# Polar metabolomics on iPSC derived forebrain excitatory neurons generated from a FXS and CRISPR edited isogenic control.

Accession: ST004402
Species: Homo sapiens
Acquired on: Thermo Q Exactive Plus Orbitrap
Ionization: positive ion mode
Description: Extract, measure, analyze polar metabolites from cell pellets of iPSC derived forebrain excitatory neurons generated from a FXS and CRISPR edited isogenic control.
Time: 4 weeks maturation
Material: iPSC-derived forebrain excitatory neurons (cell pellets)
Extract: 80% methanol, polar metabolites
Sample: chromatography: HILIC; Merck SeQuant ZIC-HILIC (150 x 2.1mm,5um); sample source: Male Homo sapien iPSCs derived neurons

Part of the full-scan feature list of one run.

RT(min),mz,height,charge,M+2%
11.56,401.897,2.6e4,-,-
11.56,118.099,2.6e4,-,-
11.59,436.866,4.1e4,-,-
11.59,398.830,2.3e4,-,-
11.59,278.248,2.0e4,-,-
11.59,473.995,2.0e4,-,-
11.59,167.107,1.8e4,-,-
11.61,319.898,5.3e4,-,-
11.61,376.848,4.6e4,-,-
11.61,354.035,4.2e4,-,-
11.61,257.149,2.4e4,-,-
11.61,187.108,2.1e4,-,-
11.63,118.083,6.0e4,-,-
11.63,232.169,2.7e4,-,-
11.63,182.092,2.0e4,-,-
11.66,100.112,3.5e5,-,-
11.66,133.097,1.6e5,-,-
11.66,157.108,4.1e4,-,-
11.66,83.050,3.0e4,-,-
11.66,242.175,2.3e4,-,-
11.66,94.045,2.1e4,-,-
11.66,226.180,2.0e4,-,-
11.68,496.807,3.0e4,-,-
11.68,71.069,2.8e4,-,-
11.68,107.049,2.6e4,-,-
11.71,382.865,7.6e4,-,-
11.71,322.965,2.9e4,-,-
11.71,228.196,2.7e4,-,-
11.71,240.170,2.6e4,-,-
11.73,242.999,2.4e4,-,-
11.73,120.056,2.2e4,-,-
11.73,223.119,2.2e4,-,-
11.76,369.249,4.6e4,-,-
11.76,104.037,2.5e4,-,-
11.78,100.025,2.6e4,-,-
11.80,205.004,4.7e4,-,-
11.80,360.871,2.7e4,-,-
11.80,234.149,2.6e4,-,-
11.80,108.081,1.9e4,-,-
11.80,119.049,1.8e4,-,-
11.80,98.985,1.6e4,-,-
11.83,95.061,3.9e5,-,-
11.83,297.916,9.6e4,-,-
11.83,183.975,4.5e4,-,-
11.83,144.102,4.2e4,-,-
11.83,185.128,3.2e4,-,-
11.83,228.123,2.8e4,-,-
11.83,365.105,2.6e4,-,-
11.85,100.112,3.9e5,-,-
11.85,70.066,2.5e5,-,-
11.85,284.889,4.5e4,-,-
11.85,118.073,2.9e4,-,-
11.85,162.076,2.7e4,-,-
11.85,439.882,2.3e4,-,-
11.85,150.128,2.1e4,-,-
11.85,119.093,1.8e4,-,-
11.85,219.983,1.7e4,-,-
11.88,118.091,6.5e4,-,-
11.88,123.081,2.6e4,-,-
11.88,260.011,2.6e4,-,-
11.88,238.180,2.5e4,-,-
11.88,167.107,1.9e4,-,-
11.90,398.830,2.5e4,-,-
11.90,195.138,2.0e4,-,-
11.90,196.133,1.8e4,-,-
11.90,212.164,1.8e4,-,-
11.93,357.249,4.1e4,-,-
11.93,140.997,2.0e4,-,-
11.93,341.880,1.9e4,-,-
11.93,162.099,1.8e4,-,-
11.95,149.071,2.5e4,-,-
11.95,136.112,2.5e4,-,-
11.95,118.099,2.4e4,-,-
11.95,88.073,2.0e4,-,-
11.97,118.082,6.7e4,-,-
11.97,299.949,3.7e4,-,-
11.97,398.264,3.0e4,-,-
11.97,382.853,2.6e4,-,-
11.97,116.002,2.4e4,-,-
11.97,244.896,2.2e4,-,-
11.97,405.199,2.0e4,-,-
12.00,95.061,4.0e5,-,-
12.00,143.048,2.8e4,-,-
12.00,75.103,2.4e4,-,-
12.00,118.100,1.7e4,-,-
12.02,96.081,2.5e5,-,-
12.02,74.091,3.6e4,-,-
12.02,278.202,2.5e4,-,-
12.02,259.169,2.1e4,-,-
12.02,228.196,2.1e4,-,-
12.02,275.175,1.9e4,-,-
12.02,220.169,1.8e4,-,-
12.05,405.009,5.4e4,-,-
12.05,603.023,2.8e4,-,-
12.05,598.068,2.5e4,-,-
12.05,118.075,2.5e4,-,-
12.05,241.179,1.9e4,-,-
12.05,116.127,1.8e4,-,-
12.05,168.077,1.7e4,-,-
12.05,206.154,1.6e4,-,-
12.07,132.102,4.1e5,-,-
12.07,123.092,2.4e4,-,-
12.07,107.049,2.3e4,-,-
12.07,184.133,2.1e4,-,-
12.07,200.201,2.0e4,-,-
12.07,226.180,1.9e4,-,-
12.07,276.187,1.7e4,-,-
12.09,100.112,3.8e5,-,-
12.09,281.939,5.0e4,-,-
12.09,285.200,2.5e4,-,-
12.09,212.109,1.8e4,-,-
12.12,167.154,1.2e5,-,-
12.12,118.082,7.7e4,-,-
12.12,261.121,3.2e4,-,-
12.12,340.267,3.2e4,-,-
12.12,159.100,2.7e4,-,-
12.12,235.080,2.3e4,-,-
12.12,146.118,1.9e4,-,-
12.12,180.904,1.9e4,-,-
12.12,188.107,1.9e4,-,-
12.14,236.995,3.2e4,-,-
12.14,118.069,2.1e4,-,-
12.14,203.107,2.1e4,-,-
12.14,119.049,1.5e4,-,-
12.17,83.061,2.5e5,-,-
12.17,360.912,2.0e4,-,-
12.19,100.112,3.9e5,-,-
12.19,146.980,3.1e5,-,-
12.19,480.830,3.2e4,-,-
12.19,219.983,2.7e4,-,-
12.19,164.107,2.4e4,-,-
12.19,373.322,2.0e4,-,-
12.22,175.144,3.5e4,-,-
12.22,283.165,2.4e4,-,-
12.22,192.102,2.2e4,-,-
12.22,190.134,2.2e4,-,-
12.22,160.116,1.9e4,-,-
12.22,164.070,1.7e4,-,-
12.24,257.930,2.6e4,-,-
12.24,209.165,2.2e4,-,-
12.26,124.041,9.9e4,-,-
12.26,188.129,3.1e4,-,-
12.26,340.884,2.6e4,-,-
12.26,398.830,2.3e4,-,-
12.26,172.146,2.3e4,-,-
12.26,163.098,2.2e4,-,-
12.26,147.076,2.1e4,-,-
12.26,74.117,2.1e4,-,-
12.26,180.904,2.1e4,-,-
12.26,136.112,1.9e4,-,-
12.29,96.958,4.2e4,-,-
12.29,242.175,2.3e4,-,-
12.29,108.056,2.1e4,-,-
12.29,153.091,1.7e4,-,-
12.31,96.081,2.4e5,-,-
12.31,74.095,8.1e4,-,-
12.31,118.082,7.2e4,-,-
12.31,240.925,2.3e4,-,-
12.34,95.061,4.0e5,-,-
12.34,128.954,1.9e5,-,-
12.34,105.074,3.2e4,-,-
12.34,276.974,3.0e4,-,-
12.34,104.037,2.9e4,-,-
12.34,131.082,2.8e4,-,-
12.34,311.269,2.1e4,-,-
12.34,183.168,2.0e4,-,-
12.34,325.903,1.9e4,-,-
12.34,185.990,1.7e4,-,-
12.36,222.920,3.9e4,-,-
12.36,186.944,3.5e4,-,-
12.36,124.938,3.0e4,-,-
12.36,170.129,2.2e4,-,-
12.36,252.159,1.9e4,-,-
12.36,235.180,1.9e4,-,-
12.38,226.180,2.0e4,-,-
12.41,237.955,3.2e4,-,-
12.41,325.160,2.1e4,-,-
12.41,158.137,2.1e4,-,-
12.43,148.087,2.6e4,-,-
12.43,149.082,2.4e4,-,-
12.43,74.076,1.8e4,-,-
12.46,137.071,3.4e5,-,-
12.46,176.923,3.2e4,-,-
12.46,286.237,2.4e4,-,-
12.46,160.116,2.1e4,-,-
12.46,184.133,2.1e4,-,-
12.46,398.830,1.9e4,-,-
12.46,452.844,1.8e4,-,-
12.46,129.070,1.8e4,-,-
12.48,106.053,3.3e4,-,-
12.48,71.069,3.1e4,-,-
12.48,234.149,2.6e4,-,-
12.48,242.907,2.6e4,-,-
12.48,187.108,2.4e4,-,-
12.48,195.974,2.3e4,-,-
12.48,227.102,2.2e4,-,-
12.48,228.196,2.1e4,-,-
12.48,108.081,2.1e4,-,-
12.51,74.095,6.4e4,-,-
12.51,238.144,1.8e4,-,-
